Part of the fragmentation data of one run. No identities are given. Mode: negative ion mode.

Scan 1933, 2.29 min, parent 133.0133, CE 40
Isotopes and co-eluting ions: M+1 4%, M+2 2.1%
m/z (Th)     height %
71.010       96
76.224       100

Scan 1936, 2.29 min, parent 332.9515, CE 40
m/z (Th)     height %
78.959       14
87.008       100
96.960       49
111.009      36
170.845      13
176.897      12
191.021      17
200.991      17
213.003      19
228.944      50
300.987      29
332.952      61

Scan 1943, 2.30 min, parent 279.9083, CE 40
m/z (Th)     height %
122.895      100
130.094      33
244.068      32

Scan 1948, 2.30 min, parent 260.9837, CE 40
m/z (Th)     height %
65.898       16
96.970       24
119.050      35
126.950      36
129.015      62
163.041      34
173.003      100
181.053      70
199.008      32
216.995      93
227.871      21
260.985      65

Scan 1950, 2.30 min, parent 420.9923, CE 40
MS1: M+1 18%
m/z (Th)     height %
80.010       41
142.967      59
179.149      41
191.021      51
300.979      100

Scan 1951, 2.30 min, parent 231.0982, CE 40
m/z (Th)     height %
78.958       6
87.008       16
127.051      16
128.036      12
140.962      26
142.968      9
156.955      38
160.979      30
184.950      100
187.023      7
212.955      14
213.091      9
217.768      9
231.102      16

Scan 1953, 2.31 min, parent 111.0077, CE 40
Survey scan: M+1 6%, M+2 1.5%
m/z (Th)     height %
62.395       76
72.214       63
111.008      100

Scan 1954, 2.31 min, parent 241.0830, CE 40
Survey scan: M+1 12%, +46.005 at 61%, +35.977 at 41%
m/z (Th)     height %
82.022       17
150.916      44
171.802      17
173.046      18
173.083      25
241.084      100

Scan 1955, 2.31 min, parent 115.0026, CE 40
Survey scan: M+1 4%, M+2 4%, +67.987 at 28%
m/z (Th)     height %
52.500       42
55.851       47
59.747       45
62.466       100
62.732       44
66.302       48
88.467       48

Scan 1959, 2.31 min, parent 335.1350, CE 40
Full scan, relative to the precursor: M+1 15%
m/z (Th)     height %
59.013       42
77.094       20
89.024       21
198.937      26
300.976      42
301.009      29
335.136      100

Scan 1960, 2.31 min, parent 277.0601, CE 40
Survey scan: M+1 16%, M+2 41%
m/z (Th)     height %
53.229       8
53.617       8
53.730       9
56.657       8
60.000       9
62.395       19
96.435       9
107.593      8
108.465      9
215.867      100

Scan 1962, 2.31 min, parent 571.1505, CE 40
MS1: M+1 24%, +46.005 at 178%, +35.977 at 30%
m/z (Th)     height %
123.048      71
138.032      73
213.264      63
230.886      76
300.979      97
363.173      62
379.085      68
458.874      69
503.170      100

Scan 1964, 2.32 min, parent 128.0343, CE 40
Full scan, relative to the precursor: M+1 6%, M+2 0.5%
m/z (Th)     height %
56.070       77
58.803       76
62.366       100
62.369       94
64.151       78
81.574       83
125.162      83

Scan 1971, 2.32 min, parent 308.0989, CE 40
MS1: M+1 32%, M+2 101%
m/z (Th)     height %
60.083       21
87.008       49
217.920      44
217.945      100
300.994      45

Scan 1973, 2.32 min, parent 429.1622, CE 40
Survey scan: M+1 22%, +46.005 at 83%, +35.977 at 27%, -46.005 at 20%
m/z (Th)     height %
158.882      44
214.213      44
214.254      48
272.888      60
300.977      100
429.165      78

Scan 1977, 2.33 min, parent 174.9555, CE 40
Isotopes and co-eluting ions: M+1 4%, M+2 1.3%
m/z (Th)     height %
117.018      2
118.965      32
146.960      100
174.955      15

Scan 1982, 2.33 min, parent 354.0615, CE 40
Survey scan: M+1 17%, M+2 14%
m/z (Th)     height %
80.964       28
84.108       12
143.047      18
299.893      13
301.004      64
354.063      100

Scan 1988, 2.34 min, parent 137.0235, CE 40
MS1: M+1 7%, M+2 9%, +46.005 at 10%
m/z (Th)     height %
57.812       80
62.370       100
74.064       74
103.396      82
117.686      84

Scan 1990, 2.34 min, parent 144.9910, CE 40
m/z (Th)     height %
62.383       93
81.923       89
129.205      100

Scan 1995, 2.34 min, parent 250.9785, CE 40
m/z (Th)     height %
59.013       50
71.013       43
89.024       38
115.004      100
182.992      43
183.029      76
191.021      57
217.171      72
248.160      38

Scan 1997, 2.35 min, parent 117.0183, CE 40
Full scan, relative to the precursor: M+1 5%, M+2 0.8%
m/z (Th)     height %
50.337       90
62.388       100
74.676       86

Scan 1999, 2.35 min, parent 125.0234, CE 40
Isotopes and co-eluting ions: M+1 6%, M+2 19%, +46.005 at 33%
m/z (Th)     height %
56.361       44
62.376       100
62.583       45
65.645       55

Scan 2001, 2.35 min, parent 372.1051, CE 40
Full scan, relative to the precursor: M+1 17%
m/z (Th)     height %
59.898       7
62.349       8
74.432       9
94.025       10
128.034      100
136.583      8
219.337      39

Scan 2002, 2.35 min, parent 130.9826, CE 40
m/z (Th)     height %
57.499       79
86.506       100

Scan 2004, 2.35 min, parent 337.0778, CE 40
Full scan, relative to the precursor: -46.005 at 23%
m/z (Th)     height %
208.870      12
216.845      100
300.978      16
301.010      17
337.078      54

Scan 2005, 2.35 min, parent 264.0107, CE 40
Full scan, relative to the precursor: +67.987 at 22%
m/z (Th)     height %
89.865       18
128.036      68
196.024      20
198.884      17
216.779      43
216.804      100
218.007      39

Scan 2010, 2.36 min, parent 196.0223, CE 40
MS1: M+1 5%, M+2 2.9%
m/z (Th)     height %
128.034      100
160.841      4
168.017      2
196.025      3

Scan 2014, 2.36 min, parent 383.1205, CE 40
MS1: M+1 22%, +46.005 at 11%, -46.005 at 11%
m/z (Th)     height %
71.013       31
79.045       32
101.024      37
134.047      63
241.933      30
300.980      62
383.125      100

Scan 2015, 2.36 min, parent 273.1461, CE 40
m/z (Th)     height %
136.985      100
204.976      64
215.855      69
215.882      80

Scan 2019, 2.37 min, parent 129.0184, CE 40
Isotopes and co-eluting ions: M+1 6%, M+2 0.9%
m/z (Th)     height %
60.738       64
61.125       52
62.394       100
67.878       63
77.291       62
80.555       55
84.996       55
85.330       55

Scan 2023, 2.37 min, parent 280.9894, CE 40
m/z (Th)     height %
86.969       24
87.008       100
108.990      10
110.025      19
111.020      29
126.990      21
127.002      53
128.035      15
148.984      15
151.002      16
176.978      51
190.994      13
194.991      19
200.057      10
213.004      44
216.923      17
220.970      17
234.936      14
234.986      26
243.062      81
280.989      50

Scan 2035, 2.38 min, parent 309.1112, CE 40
m/z (Th)     height %
59.013       43
71.013       34
146.083      99
301.000      100

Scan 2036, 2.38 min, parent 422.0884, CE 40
m/z (Th)     height %
62.416       13
76.723       7
81.421       7
98.662       7
109.027      7
114.234      8
135.759      8
149.754      9
214.536      100
220.654      8
300.985      31
349.397      7

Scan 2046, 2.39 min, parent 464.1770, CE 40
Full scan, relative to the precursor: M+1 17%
m/z (Th)     height %
86.941       26
218.199      100
218.224      53
300.996      39
464.182      37

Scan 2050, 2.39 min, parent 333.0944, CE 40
m/z (Th)     height %
81.033       26
87.008       59
89.024       100
110.025      36
200.992      73
300.992      34

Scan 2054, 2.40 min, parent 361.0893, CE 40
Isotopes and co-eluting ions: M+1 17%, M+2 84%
m/z (Th)     height %
62.993       23
117.019      100
247.236      26
301.003      38

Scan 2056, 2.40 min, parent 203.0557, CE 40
m/z (Th)     height %
70.993       30
75.004       37
99.006       23
104.978      21
112.100      19
129.876      20
131.050      29
139.002      31
156.956      53
157.000      23
158.988      44
184.952      28
192.929      100
203.057      41

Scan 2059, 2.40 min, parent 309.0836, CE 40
m/z (Th)     height %
59.013       27
71.013       36
146.083      100
184.176      25
300.975      30
301.008      37
309.082      49

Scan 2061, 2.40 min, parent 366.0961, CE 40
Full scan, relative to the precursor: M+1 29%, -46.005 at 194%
m/z (Th)     height %
214.977      29
214.989      29
215.026      100
215.075      30
268.217      32
300.990      58
330.122      65

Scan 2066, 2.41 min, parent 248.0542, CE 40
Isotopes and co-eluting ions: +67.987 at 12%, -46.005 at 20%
m/z (Th)     height %
51.923       5
96.959       37
119.050      15
128.036      14
140.847      7
163.042      19
180.066      100
191.935      6
201.960      8
202.050      19
248.058      11

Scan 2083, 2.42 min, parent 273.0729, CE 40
m/z (Th)     height %
125.861      13
136.985      100
139.159      13
157.912      13
157.929      13
172.140      12
204.898      13
204.975      42

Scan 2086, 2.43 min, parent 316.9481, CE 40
m/z (Th)     height %
76.966       36
112.986      100
300.997      69
305.324      33

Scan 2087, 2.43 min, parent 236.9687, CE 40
m/z (Th)     height %
64.074       15
73.029       19
96.959       100
117.018      94
120.997      18
132.992      23
152.998      25

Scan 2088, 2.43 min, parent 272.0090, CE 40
m/z (Th)     height %
67.019       36
119.940      33
196.904      36
223.232      34
226.007      100

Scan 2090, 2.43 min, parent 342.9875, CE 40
m/z (Th)     height %
59.013       80
71.013       46
85.029       49
89.024       100
179.057      39
181.061      51
300.975      84
301.008      59

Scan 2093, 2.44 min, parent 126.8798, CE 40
m/z (Th)     height %
66.939       85
85.959       80
89.923       83
102.973      93
124.111      100

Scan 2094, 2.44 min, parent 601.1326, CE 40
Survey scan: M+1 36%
m/z (Th)     height %
78.959       71
92.899       65
109.932      68
177.090      86
301.004      100
415.718      78

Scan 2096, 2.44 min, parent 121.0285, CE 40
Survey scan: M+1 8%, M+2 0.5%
m/z (Th)     height %
62.383       8
62.954       7
69.124       6
121.028      100

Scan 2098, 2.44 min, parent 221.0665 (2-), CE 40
m/z (Th)     height %
53.141       11
59.013       15
62.392       18
64.520       11
71.013       15
72.805       11
76.004       11
92.975       14
92.995       13
113.024      13
125.300      13
155.122      12
174.921      43
192.929      79
206.025      12
215.953      100
215.978      24
221.066      56
293.746      14
300.990      24
331.568      12
338.101      12

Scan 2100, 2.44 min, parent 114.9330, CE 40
m/z (Th)     height %
59.030       98
62.392       100
66.896       97
106.351      99

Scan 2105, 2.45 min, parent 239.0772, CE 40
m/z (Th)     height %
78.958       48
102.957      100
137.028      60
156.037      46
195.028      55
210.897      72

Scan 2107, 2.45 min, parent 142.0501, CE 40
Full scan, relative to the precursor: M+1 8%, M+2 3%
m/z (Th)     height %
62.391       100
64.981       79
75.919       100

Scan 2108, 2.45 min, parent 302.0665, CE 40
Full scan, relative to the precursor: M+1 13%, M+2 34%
m/z (Th)     height %
53.835       20
54.268       20
181.900      24
220.384      100

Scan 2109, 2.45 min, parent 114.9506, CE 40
m/z (Th)     height %
58.585       60
62.383       100
63.532       59
68.155       67
68.387       72
68.946       61
80.476       62
83.322       58
89.940       64
103.924      66

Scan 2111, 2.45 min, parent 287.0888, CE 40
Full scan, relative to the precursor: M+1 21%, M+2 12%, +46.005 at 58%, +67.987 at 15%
m/z (Th)     height %
105.043      15
107.844      15
217.817      100
219.081      19
226.803      15
241.085      40
248.051      13
273.080      15

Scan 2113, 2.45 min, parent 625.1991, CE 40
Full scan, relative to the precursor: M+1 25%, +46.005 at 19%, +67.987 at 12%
m/z (Th)     height %
92.997       23
101.025      26
124.836      24
217.757      100
300.969      38
301.003      49
334.995      30
335.041      27

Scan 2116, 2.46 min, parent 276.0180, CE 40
m/z (Th)     height %
87.135       31
91.384       34
102.173      36
120.572      33
140.741      36
146.670      35
160.842      45
186.023      84
216.563      72
221.589      100
221.611      55
229.876      52

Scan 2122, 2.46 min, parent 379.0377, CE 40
m/z (Th)     height %
110.024      55
131.822      41
174.958      83
182.948      38
301.000      100
333.035      86
341.114      85

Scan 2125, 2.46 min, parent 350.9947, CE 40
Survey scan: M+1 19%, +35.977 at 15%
m/z (Th)     height %
66.900       49
111.020      57
214.930      73
218.747      73
246.988      51
300.992      100

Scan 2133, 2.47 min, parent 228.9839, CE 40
m/z (Th)     height %
115.003      7
117.019      10
129.005      11
132.981      6
138.964      26
154.960      9
157.000      14
161.046      18
182.956      51
182.979      18
210.955      100
212.937      18
220.122      25

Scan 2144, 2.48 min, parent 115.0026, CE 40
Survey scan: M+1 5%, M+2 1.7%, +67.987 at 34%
m/z (Th)     height %
53.523       66
62.463       100
62.466       84
62.610       58
89.385       60

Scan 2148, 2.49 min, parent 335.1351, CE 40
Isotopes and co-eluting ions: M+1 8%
m/z (Th)     height %
59.013       38
68.037       11
89.024       21
90.971       10
101.023      10
119.035      14
124.948      12
172.978      15
195.831      11
198.958      29
266.948      12
300.976      19
320.040      12
335.135      100

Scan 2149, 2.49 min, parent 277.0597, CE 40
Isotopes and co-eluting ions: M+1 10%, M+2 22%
m/z (Th)     height %
71.013       36
115.004      100
123.137      32
139.001      73
234.133      35
251.283      35

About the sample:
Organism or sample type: Triticum aestivum
Acquired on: Thermo Q Exactive HF-X Orbitrap
Study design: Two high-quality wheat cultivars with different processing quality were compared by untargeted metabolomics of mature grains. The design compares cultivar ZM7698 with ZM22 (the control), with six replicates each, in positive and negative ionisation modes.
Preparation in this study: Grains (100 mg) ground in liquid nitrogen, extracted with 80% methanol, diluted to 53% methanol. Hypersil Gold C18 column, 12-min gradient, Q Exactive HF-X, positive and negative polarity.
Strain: Zhengmai 7698
Method: negative polarity, C18
Extract: 80% methanol
Material: grain
Dataset: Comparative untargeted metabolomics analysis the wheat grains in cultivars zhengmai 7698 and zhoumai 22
